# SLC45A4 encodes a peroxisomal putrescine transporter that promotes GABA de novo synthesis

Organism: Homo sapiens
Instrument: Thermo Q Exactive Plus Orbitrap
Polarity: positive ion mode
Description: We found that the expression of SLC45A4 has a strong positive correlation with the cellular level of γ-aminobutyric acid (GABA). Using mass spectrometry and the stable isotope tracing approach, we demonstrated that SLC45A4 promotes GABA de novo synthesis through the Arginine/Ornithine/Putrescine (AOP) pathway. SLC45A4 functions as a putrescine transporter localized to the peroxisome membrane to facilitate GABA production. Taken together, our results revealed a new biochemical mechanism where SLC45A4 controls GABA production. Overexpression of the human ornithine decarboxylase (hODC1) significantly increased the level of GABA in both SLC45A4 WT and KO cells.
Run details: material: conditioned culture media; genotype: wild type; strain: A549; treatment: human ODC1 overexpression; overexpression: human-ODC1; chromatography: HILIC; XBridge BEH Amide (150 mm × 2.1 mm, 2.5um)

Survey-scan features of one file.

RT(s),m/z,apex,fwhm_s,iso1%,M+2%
4,73.077,4.2e4,6,-,-
7,141.139,4.7e4,15,-,-
14,90.092,2.1e5,22,-,-
14,127.123,6.7e4,14,-,-
26,597.912,1.2e5,2,-,-
27,226.165,3.9e4,62,-,-
28,393.298,3.8e4,30,-,-
30,535.883,1.2e5,5,-,-
30,597.913,1.6e5,1,-,-
30,214.988,1.2e5,5,-,-
32,597.912,2.0e5,1,-,-
32,614.939,1.7e5,3,-,-
40,101.108,4.0e4,62,-,-
44,595.935,5.1e4,9,-,-
45,593.905,4.9e4,9,-,-
45,598.914,4.1e4,7,-,-
52,610.932,1.2e5,3,-,-
53,488.395,4.5e4,63,-,-
57,338.108,3.9e4,58,-,-
68,801.552,4.2e4,4,-,-
69,491.292,5.5e4,5,-,-
69,177.038,3.8e4,66,-,-
69,611.933,4.4e4,3,-,-
69,267.195,3.9e4,69,-,-
70,428.301,1.2e5,7,-,-
70,508.319,7.9e4,6,-,-
70,698.499,4.1e4,3,-,-
70,209.177,4.0e4,3,-,-
70,473.317,3.9e4,3,-,-
70,408.308,1.7e5,5,27,-
70,492.324,1.5e5,6,33,-
70,209.154,1.5e5,7,-,-
70,198.185,7.8e4,10,-,-
70,502.317,7.5e4,6,-,-
70,445.375,5.9e4,5,-,-
70,472.327,5.8e4,6,-,-
70,490.345,5.3e4,4,-,-
70,543.343,4.0e4,2,-,-
71,191.143,7.5e4,4,-,-
71,767.025,6.3e4,2,-,-
